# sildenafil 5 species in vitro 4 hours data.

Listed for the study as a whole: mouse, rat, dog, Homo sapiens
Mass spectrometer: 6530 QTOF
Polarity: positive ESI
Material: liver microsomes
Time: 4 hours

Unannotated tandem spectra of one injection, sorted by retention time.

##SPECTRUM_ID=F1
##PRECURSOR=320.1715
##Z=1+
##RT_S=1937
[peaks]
m/z=100.0491, ab=100
m/z=101.0475, ab=33
m/z=105.0706, ab=52
m/z=110.1027, ab=46
m/z=140.9614, ab=26
m/z=152.9061, ab=29
m/z=174.8790, ab=16
m/z=202.9167, ab=19
m/z=220.9214, ab=32
m/z=236.9204, ab=23

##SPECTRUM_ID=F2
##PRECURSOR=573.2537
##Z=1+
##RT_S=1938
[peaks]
m/z=253.1004, ab=5
m/z=271.1100, ab=7
m/z=289.1389, ab=5
m/z=343.1374, ab=42
m/z=344.1385, ab=5
m/z=501.2297, ab=24
m/z=502.2377, ab=6
m/z=503.2507, ab=3
m/z=503.2900, ab=3
m/z=573.2550, ab=100

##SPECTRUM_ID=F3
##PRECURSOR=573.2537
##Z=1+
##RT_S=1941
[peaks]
m/z=181.0851, ab=4
m/z=267.1054, ab=5
m/z=271.1106, ab=6
m/z=274.1197, ab=10
m/z=343.1380, ab=37
m/z=344.1380, ab=18
m/z=387.1411, ab=8
m/z=501.2332, ab=17
m/z=502.2309, ab=9
m/z=573.2540, ab=100

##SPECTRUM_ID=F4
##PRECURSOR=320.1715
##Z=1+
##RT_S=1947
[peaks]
m/z=100.0486, ab=100
m/z=107.0824, ab=47
m/z=109.0354, ab=60
m/z=125.0575, ab=99
m/z=130.9548, ab=44
m/z=132.9550, ab=54
m/z=171.1166, ab=45
m/z=200.9228, ab=59
m/z=202.9123, ab=54
m/z=207.0658, ab=35

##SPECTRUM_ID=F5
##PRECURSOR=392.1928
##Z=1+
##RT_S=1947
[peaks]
m/z=100.0456, ab=100
m/z=107.0849, ab=27
m/z=121.0667, ab=17
m/z=213.0731, ab=17
m/z=250.8015, ab=19
m/z=288.8030, ab=14
m/z=299.1851, ab=14
m/z=309.1861, ab=12
m/z=317.7970, ab=19
m/z=365.0989, ab=16

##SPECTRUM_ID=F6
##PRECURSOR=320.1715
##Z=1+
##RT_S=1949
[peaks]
m/z=100.0462, ab=100
m/z=100.0818, ab=31
m/z=101.0471, ab=35
m/z=125.0609, ab=48
m/z=195.1174, ab=39
m/z=198.9401, ab=12
m/z=200.7713, ab=13
m/z=204.9157, ab=17
m/z=223.1424, ab=15
m/z=269.0430, ab=25

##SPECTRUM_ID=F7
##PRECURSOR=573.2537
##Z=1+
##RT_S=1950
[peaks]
m/z=253.1006, ab=4
m/z=312.1519, ab=5
m/z=325.1209, ab=8
m/z=343.1377, ab=40
m/z=399.2156, ab=5
m/z=457.1992, ab=4
m/z=501.2230, ab=17
m/z=502.2346, ab=11
m/z=544.2205, ab=5
m/z=573.2527, ab=100

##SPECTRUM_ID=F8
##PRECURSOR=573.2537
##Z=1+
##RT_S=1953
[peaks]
m/z=253.1051, ab=7
m/z=271.1152, ab=7
m/z=292.9411, ab=7
m/z=298.1403, ab=7
m/z=343.1373, ab=53
m/z=344.1347, ab=8
m/z=485.2112, ab=9
m/z=501.2243, ab=22
m/z=502.2350, ab=8
m/z=573.2517, ab=100

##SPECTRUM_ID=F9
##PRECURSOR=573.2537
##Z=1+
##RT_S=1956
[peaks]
m/z=197.0749, ab=4
m/z=253.0989, ab=16
m/z=271.1068, ab=3
m/z=319.1744, ab=5
m/z=325.1263, ab=7
m/z=343.1362, ab=34
m/z=344.1434, ab=12
m/z=413.1772, ab=4
m/z=501.2305, ab=22
m/z=573.2508, ab=100

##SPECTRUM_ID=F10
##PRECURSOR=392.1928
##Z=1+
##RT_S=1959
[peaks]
m/z=100.0478, ab=100
m/z=109.0272, ab=39
m/z=117.0722, ab=18
m/z=154.0788, ab=17
m/z=157.0773, ab=19
m/z=172.8733, ab=17
m/z=196.9839, ab=27
m/z=208.9140, ab=19
m/z=227.1155, ab=16
m/z=246.9110, ab=20

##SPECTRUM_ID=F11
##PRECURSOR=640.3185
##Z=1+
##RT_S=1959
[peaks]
m/z=100.0483, ab=100
m/z=129.1014, ab=28
m/z=136.0797, ab=19
m/z=139.0716, ab=26
m/z=279.1447, ab=26
m/z=339.2052, ab=17
m/z=476.0576, ab=32
m/z=563.3593, ab=25
m/z=570.2162, ab=30
m/z=573.2390, ab=37

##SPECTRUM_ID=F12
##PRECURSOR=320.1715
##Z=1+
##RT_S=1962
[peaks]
m/z=100.0470, ab=100
m/z=101.0388, ab=15
m/z=111.0044, ab=14
m/z=163.9866, ab=19
m/z=177.0499, ab=16
m/z=182.9168, ab=34
m/z=202.9122, ab=17
m/z=209.8679, ab=50
m/z=228.8850, ab=21
m/z=256.8312, ab=25

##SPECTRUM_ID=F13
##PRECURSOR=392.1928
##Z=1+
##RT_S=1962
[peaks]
m/z=100.0464, ab=100
m/z=101.9456, ab=7
m/z=105.0657, ab=19
m/z=128.0606, ab=14
m/z=155.0276, ab=34
m/z=169.0113, ab=8
m/z=218.8708, ab=14
m/z=237.0816, ab=43
m/z=267.1406, ab=15
m/z=376.1982, ab=31

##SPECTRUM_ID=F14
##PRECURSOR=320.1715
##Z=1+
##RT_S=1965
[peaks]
m/z=100.0477, ab=100
m/z=101.0529, ab=25
m/z=102.9947, ab=15
m/z=112.9658, ab=7
m/z=125.9224, ab=9
m/z=130.0738, ab=7
m/z=131.0337, ab=4
m/z=192.0925, ab=7
m/z=220.9178, ab=6
m/z=256.8282, ab=8

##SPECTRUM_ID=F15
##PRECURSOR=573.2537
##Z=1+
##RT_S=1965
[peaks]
m/z=134.9966, ab=4
m/z=179.0676, ab=8
m/z=195.1144, ab=4
m/z=253.0904, ab=4
m/z=289.1248, ab=6
m/z=321.1297, ab=6
m/z=343.1397, ab=35
m/z=501.2415, ab=13
m/z=502.2365, ab=5
m/z=573.2541, ab=100

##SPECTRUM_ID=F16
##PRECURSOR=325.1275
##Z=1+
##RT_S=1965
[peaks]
m/z=109.0666, ab=42
m/z=111.0739, ab=32
m/z=112.9636, ab=32
m/z=119.0850, ab=32
m/z=131.0845, ab=37
m/z=133.0253, ab=100
m/z=134.0686, ab=63
m/z=164.9628, ab=34
m/z=171.1210, ab=27
m/z=192.0861, ab=61

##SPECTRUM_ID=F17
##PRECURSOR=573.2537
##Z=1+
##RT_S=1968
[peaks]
m/z=131.0454, ab=10
m/z=238.1058, ab=3
m/z=271.1248, ab=8
m/z=298.1060, ab=4
m/z=343.1339, ab=39
m/z=344.1312, ab=12
m/z=429.2886, ab=4
m/z=458.1989, ab=3
m/z=501.2342, ab=17
m/z=573.2529, ab=100

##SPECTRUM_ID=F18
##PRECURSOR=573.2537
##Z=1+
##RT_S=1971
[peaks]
m/z=123.0765, ab=3
m/z=139.0692, ab=5
m/z=227.0854, ab=3
m/z=249.0872, ab=3
m/z=326.1222, ab=3
m/z=343.1371, ab=29
m/z=344.1505, ab=6
m/z=485.2040, ab=3
m/z=501.2336, ab=9
m/z=573.2514, ab=100

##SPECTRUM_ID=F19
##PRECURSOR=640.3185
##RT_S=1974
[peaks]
m/z=115.0849, ab=20
m/z=136.0671, ab=100
m/z=208.0671, ab=55
m/z=303.1453, ab=22
m/z=309.7918, ab=24
m/z=353.1990, ab=21
m/z=411.1279, ab=25
m/z=423.6665, ab=45
m/z=472.8016, ab=21
m/z=509.1951, ab=29

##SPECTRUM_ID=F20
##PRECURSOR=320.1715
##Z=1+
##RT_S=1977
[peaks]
m/z=100.0481, ab=100
m/z=101.0512, ab=8
m/z=105.0736, ab=7
m/z=110.9724, ab=19
m/z=113.8689, ab=5
m/z=119.0141, ab=16
m/z=122.9483, ab=28
m/z=155.0819, ab=13
m/z=185.9036, ab=17
m/z=202.9192, ab=17

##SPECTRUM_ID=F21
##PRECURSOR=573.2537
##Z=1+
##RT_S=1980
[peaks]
m/z=100.0467, ab=6
m/z=123.0769, ab=5
m/z=289.1183, ab=6
m/z=343.1331, ab=18
m/z=344.1508, ab=8
m/z=429.2142, ab=4
m/z=501.2295, ab=16
m/z=502.2297, ab=6
m/z=505.1487, ab=14
m/z=573.2529, ab=100

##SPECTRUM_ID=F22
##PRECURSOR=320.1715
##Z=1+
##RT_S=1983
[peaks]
m/z=100.0498, ab=100
m/z=116.0620, ab=42
m/z=125.0573, ab=25
m/z=131.0500, ab=8
m/z=131.8738, ab=8
m/z=143.0789, ab=21
m/z=163.0672, ab=25
m/z=184.8982, ab=23
m/z=190.9122, ab=56
m/z=190.9610, ab=6

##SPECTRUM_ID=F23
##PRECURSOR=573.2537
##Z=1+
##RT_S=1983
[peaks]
m/z=121.0712, ab=3
m/z=137.0230, ab=3
m/z=140.0589, ab=3
m/z=195.1594, ab=5
m/z=271.1186, ab=4
m/z=316.8657, ab=3
m/z=343.1437, ab=18
m/z=502.2392, ab=4
m/z=503.2417, ab=5
m/z=573.2558, ab=100

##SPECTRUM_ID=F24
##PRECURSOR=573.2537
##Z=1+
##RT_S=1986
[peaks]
m/z=135.0763, ab=5
m/z=208.9828, ab=5
m/z=253.0981, ab=11
m/z=271.1116, ab=6
m/z=343.1384, ab=31
m/z=344.1354, ab=16
m/z=501.2326, ab=11
m/z=505.1535, ab=5
m/z=550.1714, ab=4
m/z=573.2529, ab=100

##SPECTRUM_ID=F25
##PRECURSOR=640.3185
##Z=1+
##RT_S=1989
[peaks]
m/z=100.0464, ab=60
m/z=101.0580, ab=42
m/z=114.0713, ab=37
m/z=136.0620, ab=100
m/z=211.0893, ab=44
m/z=212.0370, ab=28
m/z=231.1210, ab=39
m/z=253.1010, ab=20
m/z=477.1337, ab=59
m/z=585.2285, ab=19

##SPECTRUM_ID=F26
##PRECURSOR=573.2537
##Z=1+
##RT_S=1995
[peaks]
m/z=113.0613, ab=11
m/z=123.0454, ab=4
m/z=133.0760, ab=4
m/z=171.0716, ab=5
m/z=196.1244, ab=7
m/z=212.0957, ab=4
m/z=343.1363, ab=38
m/z=344.1390, ab=13
m/z=501.2278, ab=24
m/z=573.2516, ab=100

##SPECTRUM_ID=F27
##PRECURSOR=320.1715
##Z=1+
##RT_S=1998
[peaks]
m/z=100.0483, ab=100
m/z=101.0475, ab=84
m/z=107.0059, ab=40
m/z=118.0663, ab=47
m/z=147.0885, ab=20
m/z=182.9192, ab=23
m/z=200.8899, ab=15
m/z=241.1100, ab=18
m/z=265.7943, ab=13
m/z=277.1743, ab=19

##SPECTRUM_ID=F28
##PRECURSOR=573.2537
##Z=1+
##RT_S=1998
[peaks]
m/z=195.1069, ab=5
m/z=271.1196, ab=26
m/z=325.1270, ab=3
m/z=343.1375, ab=25
m/z=344.1456, ab=7
m/z=485.1815, ab=3
m/z=486.1880, ab=3
m/z=501.2298, ab=14
m/z=502.2281, ab=4
m/z=573.2539, ab=100

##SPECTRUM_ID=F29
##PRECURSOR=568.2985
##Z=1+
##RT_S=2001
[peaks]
m/z=100.0482, ab=100
m/z=100.8642, ab=4
m/z=101.0455, ab=9
m/z=118.0819, ab=3
m/z=123.0488, ab=11
m/z=133.0987, ab=3
m/z=175.1232, ab=7
m/z=225.0671, ab=11
m/z=325.1099, ab=3
m/z=390.8152, ab=3

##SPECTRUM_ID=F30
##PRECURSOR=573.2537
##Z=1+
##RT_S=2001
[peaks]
m/z=140.0719, ab=2
m/z=223.0895, ab=2
m/z=225.0612, ab=2
m/z=325.1296, ab=2
m/z=343.1389, ab=39
m/z=485.2009, ab=7
m/z=501.2304, ab=22
m/z=502.2307, ab=3
m/z=533.1436, ab=2
m/z=573.2516, ab=100

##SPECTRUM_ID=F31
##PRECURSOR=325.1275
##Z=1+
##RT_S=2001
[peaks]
m/z=122.9674, ab=13
m/z=129.0739, ab=11
m/z=135.8664, ab=18
m/z=136.9720, ab=17
m/z=165.8395, ab=11
m/z=197.0983, ab=18
m/z=200.9318, ab=17
m/z=200.9802, ab=15
m/z=202.9134, ab=100
m/z=208.9116, ab=25

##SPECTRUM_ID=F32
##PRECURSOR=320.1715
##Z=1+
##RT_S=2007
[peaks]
m/z=100.0484, ab=41
m/z=117.0730, ab=42
m/z=125.0630, ab=100
m/z=141.0707, ab=28
m/z=164.0704, ab=35
m/z=168.8991, ab=30
m/z=171.0565, ab=34
m/z=189.0640, ab=20
m/z=264.8806, ab=21
m/z=267.8132, ab=36

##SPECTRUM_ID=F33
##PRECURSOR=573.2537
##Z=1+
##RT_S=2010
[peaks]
m/z=271.1143, ab=4
m/z=289.1309, ab=3
m/z=325.1344, ab=4
m/z=343.1359, ab=29
m/z=344.1422, ab=14
m/z=457.1937, ab=2
m/z=485.1962, ab=3
m/z=501.2313, ab=19
m/z=502.2343, ab=6
m/z=573.2538, ab=100

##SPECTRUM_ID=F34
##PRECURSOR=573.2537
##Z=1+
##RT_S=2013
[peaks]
m/z=133.0854, ab=1
m/z=213.1062, ab=1
m/z=271.1162, ab=6
m/z=325.1351, ab=2
m/z=343.1387, ab=37
m/z=344.1390, ab=6
m/z=485.1888, ab=2
m/z=501.2345, ab=11
m/z=502.2382, ab=4
m/z=573.2557, ab=100

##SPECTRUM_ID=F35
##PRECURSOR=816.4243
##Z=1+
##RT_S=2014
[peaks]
m/z=100.0479, ab=100
m/z=101.0510, ab=16
m/z=110.0709, ab=57
m/z=120.0823, ab=58
m/z=129.1032, ab=47
m/z=136.0764, ab=62
m/z=143.0713, ab=41
m/z=227.1156, ab=30
m/z=426.7687, ab=18
m/z=470.2319, ab=21

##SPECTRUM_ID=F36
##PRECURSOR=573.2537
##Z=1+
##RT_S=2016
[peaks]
m/z=269.1111, ab=1
m/z=271.1125, ab=5
m/z=325.1277, ab=1
m/z=343.1380, ab=32
m/z=344.1401, ab=5
m/z=413.1800, ab=1
m/z=485.2051, ab=2
m/z=501.2348, ab=13
m/z=502.2367, ab=3
m/z=573.2551, ab=100

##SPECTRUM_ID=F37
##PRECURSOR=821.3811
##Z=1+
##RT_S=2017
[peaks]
m/z=101.0714, ab=1
m/z=120.0806, ab=2
m/z=129.1025, ab=2
m/z=343.1336, ab=2
m/z=501.2324, ab=1
m/z=502.2243, ab=1
m/z=591.2594, ab=3
m/z=749.3661, ab=2
m/z=750.3714, ab=1
m/z=821.3790, ab=100

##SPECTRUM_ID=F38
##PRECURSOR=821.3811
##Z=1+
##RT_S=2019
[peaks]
m/z=129.1004, ab=1
m/z=136.0740, ab=1
m/z=343.1380, ab=3
m/z=544.2415, ab=1
m/z=591.2675, ab=2
m/z=592.2570, ab=1
m/z=733.3229, ab=1
m/z=749.3592, ab=2
m/z=750.3674, ab=1
m/z=821.3805, ab=100

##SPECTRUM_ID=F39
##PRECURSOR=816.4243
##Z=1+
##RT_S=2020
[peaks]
m/z=100.0491, ab=100
m/z=101.0665, ab=11
m/z=110.0698, ab=33
m/z=120.0829, ab=21
m/z=136.0752, ab=23
m/z=143.0755, ab=15
m/z=143.1151, ab=13
m/z=212.0987, ab=24
m/z=525.2725, ab=13
m/z=718.2809, ab=11

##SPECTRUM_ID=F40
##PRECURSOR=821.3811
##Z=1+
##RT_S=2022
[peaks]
m/z=102.0582, ab=1
m/z=129.1035, ab=1
m/z=295.1176, ab=1
m/z=343.1353, ab=3
m/z=501.2365, ab=1
m/z=573.2504, ab=1
m/z=591.2686, ab=2
m/z=592.2720, ab=1
m/z=749.3644, ab=2
m/z=821.3807, ab=100

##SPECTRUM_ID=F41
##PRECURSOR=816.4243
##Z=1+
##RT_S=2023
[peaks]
m/z=100.0488, ab=100
m/z=104.0556, ab=11
m/z=113.0649, ab=9
m/z=129.0986, ab=9
m/z=143.0682, ab=18
m/z=184.0709, ab=9
m/z=188.0712, ab=10
m/z=372.1693, ab=8
m/z=584.6310, ab=8
m/z=761.7460, ab=9

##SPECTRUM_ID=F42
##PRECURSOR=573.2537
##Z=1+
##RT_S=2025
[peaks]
m/z=253.1047, ab=2
m/z=271.1157, ab=3
m/z=325.1261, ab=2
m/z=343.1369, ab=27
m/z=344.1404, ab=6
m/z=345.1442, ab=2
m/z=485.1983, ab=2
m/z=501.2299, ab=13
m/z=502.2390, ab=5
m/z=573.2535, ab=100

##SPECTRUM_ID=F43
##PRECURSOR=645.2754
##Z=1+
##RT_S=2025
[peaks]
m/z=271.1179, ab=5
m/z=325.1262, ab=43
m/z=326.1318, ab=4
m/z=343.1379, ab=26
m/z=344.1381, ab=8
m/z=415.1503, ab=5
m/z=501.2315, ab=9
m/z=573.2526, ab=67
m/z=574.2577, ab=24
m/z=645.2764, ab=100

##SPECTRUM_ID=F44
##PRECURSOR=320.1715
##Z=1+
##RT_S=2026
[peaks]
m/z=100.0483, ab=98
m/z=105.0713, ab=58
m/z=106.0702, ab=100
m/z=107.0799, ab=43
m/z=109.1000, ab=44
m/z=117.0663, ab=46
m/z=128.0590, ab=37
m/z=129.0687, ab=39
m/z=163.0718, ab=39
m/z=247.1019, ab=47

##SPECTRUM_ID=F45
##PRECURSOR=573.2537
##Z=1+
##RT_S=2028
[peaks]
m/z=253.1044, ab=2
m/z=271.1167, ab=6
m/z=325.1284, ab=2
m/z=343.1373, ab=32
m/z=344.1432, ab=6
m/z=345.1384, ab=1
m/z=485.2043, ab=2
m/z=501.2314, ab=15
m/z=502.2383, ab=3
m/z=573.2536, ab=100

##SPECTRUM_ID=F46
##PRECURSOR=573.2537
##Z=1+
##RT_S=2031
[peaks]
m/z=271.1169, ab=5
m/z=325.1271, ab=1
m/z=343.1393, ab=29
m/z=344.1436, ab=4
m/z=345.1405, ab=1
m/z=485.2054, ab=1
m/z=501.2315, ab=14
m/z=502.2335, ab=4
m/z=503.2346, ab=1
m/z=573.2534, ab=100

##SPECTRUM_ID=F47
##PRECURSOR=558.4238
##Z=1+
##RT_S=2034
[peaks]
m/z=101.0613, ab=7
m/z=115.0798, ab=12
m/z=117.0903, ab=100
m/z=118.0957, ab=7
m/z=121.1016, ab=7
m/z=152.0431, ab=7
m/z=171.1000, ab=7
m/z=175.1317, ab=10
m/z=183.1138, ab=7
m/z=187.0947, ab=10

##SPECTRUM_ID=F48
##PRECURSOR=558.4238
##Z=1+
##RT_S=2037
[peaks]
m/z=115.0771, ab=24
m/z=117.0905, ab=100
m/z=118.0954, ab=18
m/z=119.0843, ab=16
m/z=145.1033, ab=14
m/z=181.0889, ab=16
m/z=197.1370, ab=29
m/z=267.1724, ab=16
m/z=271.1451, ab=15
m/z=326.1222, ab=24

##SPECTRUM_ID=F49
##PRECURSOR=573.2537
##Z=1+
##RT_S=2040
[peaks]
m/z=115.0774, ab=1
m/z=271.1153, ab=3
m/z=325.1268, ab=2
m/z=343.1372, ab=31
m/z=344.1426, ab=6
m/z=345.1468, ab=1
m/z=485.2056, ab=2
m/z=501.2326, ab=12
m/z=502.2337, ab=4
m/z=573.2535, ab=100

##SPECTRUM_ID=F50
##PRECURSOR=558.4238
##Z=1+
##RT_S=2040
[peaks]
m/z=101.0948, ab=20
m/z=107.0467, ab=27
m/z=107.0772, ab=11
m/z=115.0766, ab=17
m/z=117.0920, ab=100
m/z=123.0808, ab=19
m/z=175.1431, ab=14
m/z=257.0752, ab=10
m/z=331.1912, ab=12
m/z=473.1815, ab=11

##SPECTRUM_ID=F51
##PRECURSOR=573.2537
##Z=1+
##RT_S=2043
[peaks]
m/z=115.0747, ab=2
m/z=253.1016, ab=1
m/z=271.1183, ab=5
m/z=325.1271, ab=3
m/z=343.1375, ab=33
m/z=344.1428, ab=7
m/z=485.1956, ab=2
m/z=501.2314, ab=15
m/z=502.2317, ab=3
m/z=573.2528, ab=100

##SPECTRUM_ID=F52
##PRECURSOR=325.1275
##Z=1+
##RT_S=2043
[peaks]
m/z=105.0710, ab=100
m/z=117.0705, ab=52
m/z=119.0843, ab=27
m/z=129.0704, ab=47
m/z=131.0847, ab=40
m/z=141.0703, ab=49
m/z=143.0839, ab=67
m/z=145.0995, ab=32
m/z=155.0865, ab=43
m/z=171.1163, ab=30

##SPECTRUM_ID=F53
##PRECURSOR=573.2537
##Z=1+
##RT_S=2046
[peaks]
m/z=253.1043, ab=1
m/z=271.1216, ab=5
m/z=325.1227, ab=3
m/z=343.1377, ab=32
m/z=344.1396, ab=7
m/z=429.2044, ab=1
m/z=485.2050, ab=1
m/z=501.2338, ab=13
m/z=502.2328, ab=3
m/z=573.2531, ab=100

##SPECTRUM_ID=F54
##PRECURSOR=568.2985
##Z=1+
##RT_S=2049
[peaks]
m/z=100.0478, ab=100
m/z=101.0497, ab=10
m/z=115.0734, ab=6
m/z=127.0387, ab=4
m/z=154.0852, ab=4
m/z=192.8817, ab=14
m/z=204.1087, ab=4
m/z=233.1286, ab=4
m/z=262.1441, ab=4
m/z=325.1277, ab=19

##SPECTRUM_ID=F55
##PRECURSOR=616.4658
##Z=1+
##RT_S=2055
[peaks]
m/z=101.0969, ab=17
m/z=107.0823, ab=7
m/z=115.0747, ab=28
m/z=117.0912, ab=100
m/z=118.0930, ab=13
m/z=141.0842, ab=7
m/z=161.1319, ab=7
m/z=171.1142, ab=9
m/z=175.1320, ab=17
m/z=239.1377, ab=7

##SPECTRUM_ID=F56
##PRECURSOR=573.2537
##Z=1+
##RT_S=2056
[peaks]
m/z=131.0859, ab=2
m/z=247.1499, ab=1
m/z=254.0958, ab=1
m/z=325.1223, ab=3
m/z=343.1384, ab=31
m/z=344.1386, ab=6
m/z=485.2063, ab=2
m/z=501.2312, ab=12
m/z=502.2368, ab=6
m/z=573.2518, ab=100

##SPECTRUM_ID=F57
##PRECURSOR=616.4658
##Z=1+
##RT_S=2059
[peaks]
m/z=101.0941, ab=5
m/z=115.0766, ab=13
m/z=117.0919, ab=100
m/z=135.0030, ab=6
m/z=135.0776, ab=5
m/z=137.0550, ab=5
m/z=175.1310, ab=6
m/z=281.1904, ab=6
m/z=291.1689, ab=5
m/z=387.2283, ab=7

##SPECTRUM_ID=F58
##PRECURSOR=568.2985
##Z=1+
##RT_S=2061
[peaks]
m/z=100.0483, ab=100
m/z=101.0548, ab=13
m/z=105.0690, ab=21
m/z=113.0621, ab=9
m/z=123.1156, ab=7
m/z=133.0826, ab=7
m/z=149.0953, ab=7
m/z=171.1141, ab=9
m/z=201.0952, ab=8
m/z=325.1285, ab=23

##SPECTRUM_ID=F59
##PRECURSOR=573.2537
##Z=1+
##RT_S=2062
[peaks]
m/z=107.0881, ab=2
m/z=109.0993, ab=2
m/z=253.1041, ab=3
m/z=271.1161, ab=6
m/z=325.1278, ab=4
m/z=343.1372, ab=33
m/z=344.1402, ab=6
m/z=501.2311, ab=17
m/z=502.2319, ab=3
m/z=573.2528, ab=100

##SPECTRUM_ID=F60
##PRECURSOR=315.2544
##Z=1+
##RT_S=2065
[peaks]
m/z=105.0716, ab=100
m/z=107.0846, ab=68
m/z=109.1024, ab=16
m/z=117.0676, ab=21
m/z=119.0849, ab=39
m/z=121.1019, ab=22
m/z=131.0857, ab=16
m/z=132.0905, ab=17
m/z=133.1039, ab=26
m/z=135.1169, ab=16
